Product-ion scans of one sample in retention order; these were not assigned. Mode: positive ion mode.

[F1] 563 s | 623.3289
peak_list = [(422.246,644),(476.221,784),(477.224,860),(485.232,982),(486.210,872),(499.213,735),(503.241,906),(517.250,650),(535.269,1167),(545.253,9999),(546.258,4638),(547.260,875),(563.266,714),(564.271,1207),(573.247,3421),(574.248,1273),(605.276,5938),(606.278,3571)]

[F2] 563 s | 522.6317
peak_list = [(156.097,5341),(189.097,6025),(203.080,6164),(215.106,6847),(218.079,7257),(235.160,5476),(251.160,6434),(254.270,7531),(270.323,6708),(289.139,5751),(304.194,5476),(435.293,7257),(470.324,5476),(503.299,7531),(507.433,5890),(507.496,7531),(519.325,7805),(520.316,9999)]

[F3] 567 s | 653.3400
peak_list = [(226.950,2770),(239.045,2209),(362.923,2995),(420.230,2733),(509.263,2546),(521.357,2246),(522.303,2284),(523.287,2209),(546.238,2433),(549.279,2209),(591.313,3332),(609.300,9396),(610.310,2322),(635.274,2322),(636.289,3370),(650.424,2695),(650.462,3256),(651.316,9999)]

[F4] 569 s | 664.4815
peak_list = [(226.954,4800),(248.213,4502),(282.139,4100),(305.056,4001),(321.167,4402),(355.123,4300),(367.715,5401),(429.091,5202),(469.324,4402),(517.344,4001),(524.805,4701),(537.353,4900),(545.244,4900),(595.245,4402),(600.779,4001),(662.464,9999),(662.820,5102),(662.944,4200)]

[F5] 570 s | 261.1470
peak_list = [(125.114,4949),(131.008,4849),(164.102,5150),(168.995,5251),(178.986,4748),(179.050,4342),(185.130,3939),(187.058,8684),(190.034,4446),(190.976,4446),(201.125,5050),(205.121,5150),(221.093,3839),(246.160,4547),(258.275,4241),(259.076,3939),(259.119,3939),(259.279,9999)]

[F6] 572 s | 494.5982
peak_list = [(108.097,3281),(153.056,2538),(194.125,2538),(224.062,2538),(226.949,9999),(242.285,2432),(288.921,8360),(294.928,3703),(344.929,2381),(355.056,2804),(372.172,2538),(390.881,2381),(441.385,2645),(451.324,4865),(463.784,2485),(471.808,2910),(492.290,3915),(492.551,6667)]

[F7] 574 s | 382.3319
peak_list = [(157.098,7797),(158.017,9999),(158.980,7629),(229.156,7119),(243.939,9835),(247.164,7460),(254.200,8306),(273.037,6441),(276.243,8138),(291.231,6782),(310.843,6782),(341.113,6441),(341.268,7970),(366.388,8988),(370.086,9325),(373.428,6273),(380.166,6614),(380.379,8479)]

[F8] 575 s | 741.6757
peak_list = [(86.078,370),(115.070,354),(158.962,370),(181.114,370),(216.922,401),(222.002,338),(229.843,441),(245.895,315),(378.212,378),(379.324,378),(382.050,385),(382.306,9999),(383.308,1644),(384.320,1172),(385.231,566),(417.140,370),(674.698,378),(738.509,323)]

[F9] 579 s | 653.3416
peak_list = [(421.236,2073),(422.244,2879),(465.225,4328),(466.230,2382),(503.243,4312),(504.245,2388),(521.287,3514),(549.284,6879),(550.286,3076),(551.264,2560),(566.287,9999),(567.288,3619),(575.261,2969),(576.268,2234),(593.274,4213),(607.288,1924),(635.284,7033),(636.288,3523)]

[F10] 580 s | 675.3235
peak_list = [(226.946,3006),(351.263,1895),(421.235,5392),(503.243,2614),(522.284,1895),(549.284,9999),(549.354,1797),(550.288,5196),(550.409,1895),(551.291,3954),(571.265,4346),(572.261,3006),(588.268,2222),(599.260,3366),(616.260,2647),(631.282,2876),(673.260,2451),(673.441,3006)]

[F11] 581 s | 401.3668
peak_list = [(97.060,4298),(137.128,2341),(158.964,2128),(161.132,2894),(207.209,2213),(215.184,1958),(217.896,2213),(253.201,2000),(271.201,2809),(287.068,2426),(287.223,1958),(299.164,1958),(311.292,3490),(364.702,1958),(383.326,3703),(384.327,2000),(399.249,3149),(399.303,9999)]

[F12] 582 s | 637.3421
peak_list = [(226.946,3554),(362.926,2690),(474.236,2033),(485.227,3676),(499.212,2463),(503.241,2937),(504.249,1869),(559.266,9999),(560.271,6940),(561.270,2444),(576.262,1992),(578.286,1869),(587.262,5299),(588.263,3264),(591.291,1972),(619.288,6919),(620.295,2156),(621.301,2588)]

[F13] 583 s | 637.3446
peak_list = [(362.924,731),(407.228,695),(459.218,699),(473.232,1211),(485.227,864),(503.242,1521),(504.241,787),(531.236,858),(549.281,1916),(559.269,9999),(560.273,5808),(561.275,1279),(578.282,760),(587.261,2349),(588.265,1359),(619.290,9037),(620.296,3996),(621.292,1177)]

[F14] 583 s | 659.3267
peak_list = [(288.922,3282),(349.166,2647),(358.281,2794),(482.195,2891),(537.225,2744),(547.337,2744),(583.275,3576),(585.250,2548),(599.269,9999),(600.264,7252),(601.268,4752),(609.235,2597),(619.293,3332),(627.255,4949),(628.253,2989),(641.266,6714),(642.264,5588),(657.364,2941)]

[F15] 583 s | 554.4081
peak_list = [(132.986,3357),(136.091,3142),(144.076,3715),(245.124,3215),(254.149,4142),(270.311,3715),(275.093,3215),(359.876,3357),(513.381,4142),(523.268,3572),(542.904,3715),(543.873,3785),(551.297,3285),(551.374,9999),(551.624,3357),(551.897,4357),(552.227,3215),(552.399,5284)]

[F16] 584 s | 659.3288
peak_list = [(483.210,1322),(499.204,1279),(500.216,962),(537.225,2409),(541.217,1470),(559.264,1416),(583.267,1987),(584.262,1322),(585.259,1248),(599.260,9999),(600.269,3975),(601.267,1628),(609.245,1765),(627.253,3699),(628.262,3118),(641.272,4650),(642.274,3319),(657.379,1174)]

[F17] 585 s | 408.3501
peak_list = [(135.013,8114),(139.984,7546),(149.129,7546),(228.039,7172),(239.015,8488),(263.056,8488),(270.962,7927),(295.147,6791),(322.834,9812),(327.342,6604),(339.102,9625),(343.817,8301),(347.157,9999),(352.409,9437),(385.133,7733),(388.665,8682),(406.314,6604)]

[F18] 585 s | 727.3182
peak_list = [(294.159,637),(510.243,825),(599.261,2350),(600.268,1138),(601.270,937),(621.243,4199),(621.314,725),(622.242,1775),(627.252,1687),(641.276,1250),(652.255,675),(659.283,9999),(659.457,900),(660.289,3449),(661.288,712),(681.265,1350),(682.259,712),(684.260,712)]

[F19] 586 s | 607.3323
peak_list = [(431.185,753),(446.208,700),(447.216,922),(459.214,1150),(460.223,1574),(461.230,2799),(462.237,1850),(473.229,1561),(488.253,807),(492.248,680),(505.223,1776),(518.228,982),(547.269,9999),(548.272,5686),(549.272,1446),(575.258,955),(578.257,801),(579.288,1218)]

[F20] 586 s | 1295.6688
peak_list = [(659.283,9999),(660.284,4177),(661.286,1163)]

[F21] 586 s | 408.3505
peak_list = [(156.801,4950),(213.163,4854),(214.257,5049),(234.108,5436),(237.096,4077),(262.927,3593),(264.068,4175),(271.057,4759),(294.074,5436),(296.190,4077),(301.095,5145),(308.098,7767),(309.091,4465),(341.727,4272),(349.203,4077),(370.281,4175),(405.475,3786),(406.213,9999)]

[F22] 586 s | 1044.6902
peak_list = [(627.256,405),(659.282,9999),(660.286,3820),(661.287,1579)]

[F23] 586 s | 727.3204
peak_list = [(226.958,961),(291.020,1063),(506.134,1125),(540.215,961),(562.315,1125),(600.252,1432),(616.234,1166),(621.241,3557),(622.241,1002),(627.259,1595),(656.797,1308),(659.281,9999),(660.283,6157),(660.403,961),(661.293,1697),(681.268,1493),(682.275,1493),(683.279,1350)]

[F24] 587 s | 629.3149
peak_list = [(158.957,7793),(177.117,6779),(218.924,7455),(226.971,6779),(241.100,7965),(259.050,7965),(278.990,7288),(356.912,9318),(357.153,9999),(424.897,7288),(443.270,6779),(453.355,6779),(462.117,7455),(487.323,7965),(491.299,7117),(534.889,9489),(609.795,6779),(626.351,6779)]

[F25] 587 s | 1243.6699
peak_list = [(226.954,842),(469.260,480),(498.903,627),(501.257,460),(559.283,490),(563.837,470),(593.839,509),(607.292,9999),(607.596,500),(608.295,5668),(609.300,1616),(619.294,2164),(621.275,529),(629.289,509),(637.300,5522),(638.306,3879),(639.314,911),(660.291,980)]

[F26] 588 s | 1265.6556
peak_list = [(225.008,500),(274.071,467),(287.146,500),(288.927,556),(317.206,467),(378.910,656),(443.982,512),(541.223,467),(567.326,500),(608.285,634),(629.269,1969),(630.284,756),(637.301,1446),(659.281,9999),(660.285,6830),(661.289,979),(804.226,489),(874.996,489)]

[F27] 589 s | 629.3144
peak_list = [(132.993,5062),(158.961,9999),(201.128,5948),(214.246,5824),(226.950,6330),(288.912,7085),(341.221,5824),(371.221,5695),(402.125,6330),(473.755,5317),(492.866,6077),(497.324,5571),(519.317,5317),(527.221,5062),(542.595,5317),(563.327,5062),(585.460,5188),(587.339,5441)]

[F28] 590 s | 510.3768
peak_list = [(151.104,620),(239.185,804),(254.140,1625),(283.210,770),(291.969,637),(347.755,720),(384.224,687),(423.228,670),(442.871,787),(469.548,637),(471.344,687),(472.308,637),(507.129,704),(507.317,871),(507.811,704),(507.873,737),(508.332,972),(508.576,9999)]

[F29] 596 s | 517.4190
peak_list = [(226.948,6835),(236.175,9166),(247.127,7501),(254.283,7501),(268.267,7002),(307.295,6335),(327.223,7002),(360.890,6669),(377.196,9999),(378.194,6335),(382.817,7168),(403.847,8001),(441.336,7834),(499.387,6669),(514.402,9333),(514.535,9000),(515.290,9999),(515.353,5333)]

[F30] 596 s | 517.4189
peak_list = [(176.997,4670),(226.951,5049),(232.137,4670),(243.945,3429),(244.923,3621),(271.176,4287),(314.285,4287),(347.147,3621),(402.169,3621),(415.363,3716),(435.224,3811),(451.153,4954),(456.164,3811),(477.301,4287),(514.818,3335),(515.284,3429),(515.357,9999),(515.410,3905)]

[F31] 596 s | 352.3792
peak_list = [(170.156,5855),(223.221,7996),(247.240,6427),(285.954,5284),(295.277,5855),(296.140,5284),(296.274,5284),(311.128,6143),(333.871,6427),(350.188,9999)]

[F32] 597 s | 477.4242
peak_list = [(137.056,4625),(137.091,4731),(137.129,3979),(139.077,4841),(177.098,4086),(226.249,3979),(226.947,4302),(243.943,5700),(254.989,4302),(256.268,4302),(257.199,4841),(313.150,4086),(327.926,4086),(431.156,4518),(445.359,5484),(446.354,4408),(475.335,9999),(475.923,5271)]

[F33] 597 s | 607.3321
peak_list = [(218.091,1071),(433.237,1491),(437.236,1218),(459.208,1743),(460.223,2561),(461.230,2247),(462.247,1176),(474.243,1176),(505.227,1323),(508.542,1113),(547.270,9999),(548.276,7037),(549.278,1344),(575.272,1113),(579.295,1596),(592.453,1113),(605.111,1155),(605.416,1807)]

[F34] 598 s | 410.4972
peak_list = [(132.981,8824),(184.889,7060),(186.231,9025),(208.134,9999),(240.263,7455),(245.112,7258),(265.950,7060),(275.080,7648),(321.202,8437),(354.329,9411)]

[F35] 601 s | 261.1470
peak_list = [(105.066,3621),(167.926,3151),(186.041,3544),(187.055,2993),(190.979,3151),(206.126,3307),(242.291,3387),(245.184,2756),(258.275,4017),(259.074,3071),(259.115,9999),(259.154,3780),(259.277,5356)]

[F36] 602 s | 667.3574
peak_list = [(173.082,2055),(226.952,3302),(362.927,2095),(430.911,1937),(479.243,5455),(493.262,1740),(521.289,4210),(522.287,2134),(551.268,2055),(552.279,1798),(565.273,5771),(576.274,1957),(579.293,4369),(580.302,9999),(581.305,3063),(607.286,1798),(608.304,1680),(635.283,2214)]

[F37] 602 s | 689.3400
peak_list = [(145.107,2511),(511.211,3580),(543.269,4139),(555.227,3161),(573.247,3115),(579.287,8138),(587.262,4184),(598.257,9999),(599.251,2511),(600.269,3393),(601.280,9112),(602.288,7160),(603.289,4791),(614.240,3487),(616.245,2417),(630.296,4323),(685.440,4417),(687.465,3813)]

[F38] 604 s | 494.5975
peak_list = [(51.929,594),(135.115,628),(166.084,594),(193.089,594),(226.952,1508),(242.283,777),(270.314,571),(288.923,788),(362.924,743),(446.365,663),(447.769,765),(459.306,697),(464.829,582),(477.393,9999),(478.398,3360),(479.396,937),(491.290,1005),(492.544,2799)]

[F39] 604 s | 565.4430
peak_list = [(123.112,2471),(158.964,9999),(159.115,2765),(198.136,2765),(226.947,6765),(231.085,2705),(271.074,2530),(294.946,5706),(297.120,2588),(362.928,4236),(406.054,2648),(430.910,5119),(461.972,2353),(476.031,2530),(491.373,2648),(562.491,2530),(562.850,2824),(563.383,3587)]

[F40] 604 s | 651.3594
peak_list = [(158.965,3174),(184.889,3775),(226.949,2403),(362.921,2231),(422.243,2488),(488.180,2574),(505.258,3432),(513.220,2660),(549.293,2360),(549.771,2188),(559.268,9999),(560.269,3819),(579.289,2403),(587.262,3432),(601.278,2789),(605.270,2445),(633.304,4807),(634.312,3432)]

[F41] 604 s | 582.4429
peak_list = [(181.099,4000),(187.072,4736),(187.142,4210),(214.158,5156),(226.947,4420),(242.921,4000),(243.942,5263),(282.317,5053),(306.177,4736),(325.214,4843),(447.908,4527),(483.276,4629),(500.851,4527),(517.382,9999),(539.372,4000),(549.403,4736),(578.880,5579),(579.351,7158)]

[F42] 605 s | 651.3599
peak_list = [(226.951,1674),(362.927,1376),(430.916,1490),(473.416,1353),(487.248,1834),(503.239,2798),(513.229,1376),(515.238,1330),(531.273,2178),(549.286,1490),(559.270,9999),(560.280,3943),(561.277,3509),(579.258,3692),(583.419,1536),(587.258,2522),(633.310,5067),(634.319,1376)]

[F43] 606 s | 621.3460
peak_list = [(433.241,1458),(461.232,1562),(463.241,1458),(473.228,1235),(488.776,1458),(533.251,2282),(546.265,1338),(547.262,1973),(561.288,9999),(562.295,2436),(563.291,1784),(564.310,1338),(592.268,1355),(593.270,2555),(593.324,1441),(594.288,1767),(619.289,2247),(619.491,1303)]

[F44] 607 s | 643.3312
peak_list = [(158.962,4752),(159.072,4358),(226.952,6635),(306.893,5049),(307.151,4358),(385.188,5446),(392.862,4160),(446.728,5842),(492.140,4653),(517.371,4160),(527.202,6140),(539.240,6536),(581.932,5446),(618.429,5148),(622.842,4653),(639.401,9999),(640.299,5049),(640.410,8519)]

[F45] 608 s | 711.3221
peak_list = [(243.106,799),(252.202,633),(321.166,663),(442.873,1056),(453.314,663),(500.293,709),(549.205,649),(643.288,9999),(643.409,1086),(644.290,4765),(645.296,2066),(665.268,2578),(666.270,1116),(683.279,679),(683.775,633),(707.483,829),(708.518,1116),(709.452,679)]

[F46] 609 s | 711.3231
peak_list = [(174.935,550),(241.177,503),(294.179,702),(362.922,561),(540.087,643),(578.346,538),(641.936,550),(643.284,9999),(644.291,5122),(644.417,597),(645.292,983),(645.476,538),(665.266,2175),(666.271,1111),(668.400,550),(707.502,526),(708.455,514),(709.469,585)]

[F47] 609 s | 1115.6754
peak_list = [(498.898,363),(621.304,1306),(622.313,1340),(623.303,303),(643.286,9999),(643.381,368),(644.287,3093),(645.292,1367),(646.289,311)]

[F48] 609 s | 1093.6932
peak_list = [(621.304,9999),(622.310,4021),(623.310,1169),(624.330,512),(643.291,1926),(644.286,947)]

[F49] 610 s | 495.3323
peak_list = [(158.967,3306),(167.104,4843),(167.145,3075),(199.064,4843),(210.129,3152),(226.952,9999),(239.244,2844),(242.289,3537),(262.854,2923),(312.186,3382),(406.291,3690),(407.877,3230),(414.270,3537),(430.900,3075),(453.786,6229),(492.554,5998),(493.268,3382),(493.547,5919)]

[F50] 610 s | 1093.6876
peak_list = [(134.109,792),(137.096,622),(226.949,1230),(231.137,651),(252.867,594),(367.188,594),(413.285,848),(473.352,707),(561.285,1089),(621.305,9999),(622.307,5317),(623.317,1584),(624.319,1019),(643.286,4470),(643.397,594),(644.290,2644),(645.296,1372),(1028.817,763)]

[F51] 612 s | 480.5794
peak_list = [(127.969,5773),(133.979,7883),(137.095,6335),(161.196,6475),(191.811,7321),(197.067,7465),(205.122,6756),(254.280,7602),(256.296,7465),(283.174,5773),(323.232,6756),(396.826,6756),(409.393,8307),(410.344,6195),(413.271,9431),(415.270,9999),(439.148,8444),(474.474,5773)]

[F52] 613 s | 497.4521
peak_list = [(158.962,318),(226.951,2020),(241.179,671),(294.934,426),(362.922,303),(494.564,9999),(495.234,330),(495.296,638),(495.568,7929)]

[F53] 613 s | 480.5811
peak_list = [(111.039,8795),(129.985,9999),(163.114,7399),(178.114,7997),(187.028,9397),(215.024,8996),(226.117,8398),(242.930,8795),(256.264,6400),(291.184,9798),(311.177,9999),(345.893,9196),(357.156,7399),(413.275,6596),(418.007,7198),(441.331,8996),(477.382,9999),(478.287,5597)]

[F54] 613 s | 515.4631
peak_list = [(125.134,363),(149.132,821),(158.959,500),(239.235,1095),(241.178,1992),(241.233,534),(259.189,2019),(285.937,349),(308.885,349),(313.271,2457),(314.274,780),(451.365,363),(453.803,493),(471.210,349),(497.343,349),(497.419,9999),(498.424,3606),(499.428,452)]

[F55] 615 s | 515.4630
peak_list = [(107.962,797),(121.101,814),(150.142,1495),(226.946,831),(239.234,1295),(241.182,847),(243.946,797),(259.188,4550),(280.897,814),(313.270,3022),(314.277,1428),(361.816,781),(451.372,864),(471.787,864),(497.418,9999),(498.421,4318),(499.421,1213),(513.353,748)]

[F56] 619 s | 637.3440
peak_list = [(226.950,4617),(362.927,3089),(363.932,1027),(430.913,3428),(435.224,1557),(463.211,1522),(477.222,2832),(478.231,1457),(498.893,1485),(549.248,1036),(561.280,1265),(564.267,1274),(565.273,1265),(569.307,1008),(578.289,9999),(579.293,3656),(580.291,1604),(619.293,1576)]

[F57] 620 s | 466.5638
peak_list = [(141.018,8184),(189.998,6728),(214.257,9817),(215.252,6728),(217.101,6910),(242.279,8730),(265.973,7820),(269.063,6910),(322.706,8366),(398.223,7274),(414.827,7274),(427.301,9999),(435.244,7820),(449.425,7092),(463.264,8002),(463.296,7092),(463.779,8184),(464.289,7820)]

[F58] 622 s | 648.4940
peak_list = [(158.961,1654),(226.947,3139),(313.273,3835),(314.272,1354),(322.244,1166),(335.179,9999),(336.186,1786),(391.206,3572),(430.915,1617),(444.877,1354),(515.896,1542),(644.283,2744),(645.293,6503),(645.434,1298),(645.480,4889),(646.298,3666),(646.379,1880),(646.488,2332)]

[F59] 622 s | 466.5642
peak_list = [(107.960,3978),(175.109,5000),(185.059,5228),(227.955,5115),(242.282,8182),(258.851,4545),(265.963,5682),(329.180,5000),(378.371,5570),(386.310,4545),(401.142,4545),(427.167,4204),(463.288,4320),(463.375,4204),(464.281,9999)]

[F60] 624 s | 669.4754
peak_list = [(158.960,1205),(226.836,1205),(226.948,2710),(283.261,1656),(309.283,1290),(339.025,1097),(339.153,9999),(339.282,1097),(340.152,2859),(340.182,1161),(357.166,1183),(362.924,1742),(373.199,5977),(374.202,1720),(375.244,1979),(381.187,1118),(437.855,1140),(667.402,1698)]

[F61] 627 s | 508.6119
peak_list = [(102.097,6123),(177.098,5612),(191.877,5920),(216.896,5308),(226.953,8673),(252.879,5308),(256.270,9999),(282.210,6123),(284.294,5105),(306.887,6942),(312.140,5000),(319.315,4696),(320.682,5000),(463.375,9695),(464.368,5612),(465.040,4696),(471.829,6431),(505.821,5409)]

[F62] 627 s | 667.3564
peak_list = [(226.949,2853),(362.921,1994),(430.906,2382),(465.223,1745),(466.222,4127),(479.249,2714),(480.245,1994),(503.234,4210),(504.247,2853),(549.283,3241),(550.298,2354),(575.269,2050),(593.276,9999),(594.277,3518),(595.286,3518),(607.289,3324),(608.291,3324),(636.280,1745)]

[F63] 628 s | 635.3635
peak_list = [(158.959,1055),(226.949,3852),(249.190,417),(280.121,417),(349.199,1863),(351.205,646),(362.926,995),(405.223,476),(430.916,816),(432.927,621),(459.217,705),(460.224,723),(461.226,561),(498.889,510),(561.284,1666),(562.290,1233),(564.302,629),(633.434,9999)]

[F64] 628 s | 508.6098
peak_list = [(97.100,2589),(170.923,2471),(243.946,2824),(256.263,4060),(274.012,2589),(284.327,2707),(285.309,3117),(306.896,4000),(317.799,2530),(352.796,2589),(417.378,2707),(445.196,2648),(449.152,2589),(451.780,2882),(463.375,9999),(480.507,2764),(490.479,2882),(506.555,5528)]

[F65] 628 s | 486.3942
peak_list = [(90.976,3869),(179.101,4517),(196.119,5482),(210.112,4302),(226.954,9999),(265.961,3869),(308.987,3762),(331.174,5268),(345.151,6559),(349.882,3762),(357.909,6130),(362.923,4302),(399.869,4517),(415.270,4191),(421.307,4946),(421.458,5375),(483.268,4302),(484.879,5697)]

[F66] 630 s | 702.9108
peak_list = [(147.078,897),(158.963,3095),(208.186,1135),(226.949,3681),(227.952,879),(285.217,915),(349.197,1410),(362.925,1025),(430.913,4523),(430.965,897),(498.892,2710),(562.712,934),(566.897,1501),(633.433,9999),(634.434,3698),(635.434,1941),(699.385,879),(701.389,1849)]

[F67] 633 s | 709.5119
peak_list = [(159.043,1419),(200.950,1860),(208.103,1640),(226.952,2933),(242.915,1387),(265.938,1734),(277.183,1703),(279.169,1387),(349.198,9999),(350.204,2050),(405.224,3090),(406.226,1671),(408.931,1482),(442.875,1671),(627.458,1576),(657.452,1419),(706.505,2050),(707.449,1703)]

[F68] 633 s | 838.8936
peak_list = [(158.962,2131),(226.950,9999),(227.951,1075),(294.940,1036),(312.298,1016),(327.933,897),(362.924,1394),(430.925,2649),(437.198,897),(498.898,1355),(522.600,897),(566.878,996),(568.849,976),(634.885,1434),(702.865,2450),(709.470,1215),(711.082,916),(786.785,876)]

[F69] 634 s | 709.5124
peak_list = [(158.964,3426),(207.099,2921),(220.144,2865),(226.951,9999),(263.134,2978),(349.199,6234),(352.223,2753),(365.289,3090),(405.227,2921),(441.143,2753),(460.852,3369),(461.245,2921),(507.133,3540),(540.436,3540),(571.747,2641),(573.843,2641),(644.304,4157),(707.260,2696)]

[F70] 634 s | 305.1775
peak_list = [(133.101,9184),(165.006,7957),(173.108,8773),(208.126,9184),(238.907,8982),(293.184,9999),(303.099,7142),(303.185,8571)]

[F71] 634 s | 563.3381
peak_list = [(174.028,2783),(226.950,9377),(232.919,2936),(362.924,5047),(430.914,9999),(433.222,5000),(435.256,4533),(447.217,5768),(461.229,7365),(462.238,6903),(507.270,6131),(509.284,3709),(519.230,2884),(534.261,3555),(535.263,6748),(535.305,9066),(536.277,4637),(561.391,5254)]

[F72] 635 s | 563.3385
peak_list = [(158.960,2422),(226.949,5745),(362.924,9999),(430.910,4001),(433.199,2753),(434.234,2367),(435.251,6036),(436.253,1854),(447.215,5009),(448.216,1964),(461.233,5576),(462.238,1945),(535.266,5342),(535.297,7101),(536.267,2000),(536.307,3743),(561.322,2019),(561.392,3449)]

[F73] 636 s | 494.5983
peak_list = [(121.097,4312),(158.961,4312),(167.067,3706),(185.886,3621),(226.952,9999),(270.314,7330),(278.958,3881),(296.865,4396),(362.924,5431),(362.974,3965),(363.931,3534),(430.922,4484),(437.232,3706),(451.798,4224),(491.160,3706),(491.398,3706),(492.206,5261),(492.555,6981)]

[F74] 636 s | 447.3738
peak_list = [(167.992,6094),(177.039,5939),(188.979,8436),(226.950,9062),(242.925,6408),(259.024,6721),(323.245,7031),(358.352,7348),(361.179,6249),(361.883,6876),(412.114,7031),(425.137,5939),(442.761,8436),(444.341,5468),(444.740,9999),(445.307,6094)]

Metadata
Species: Cyanobacteria
Mass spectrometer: maXis
Study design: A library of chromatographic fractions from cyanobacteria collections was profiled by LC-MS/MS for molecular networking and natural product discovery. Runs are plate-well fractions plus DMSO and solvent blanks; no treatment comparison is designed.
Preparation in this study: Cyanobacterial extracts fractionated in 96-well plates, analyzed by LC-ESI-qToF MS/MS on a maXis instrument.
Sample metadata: method: LC-ESI-qToF MS/MS, maXis
Title: Cyanobacteria
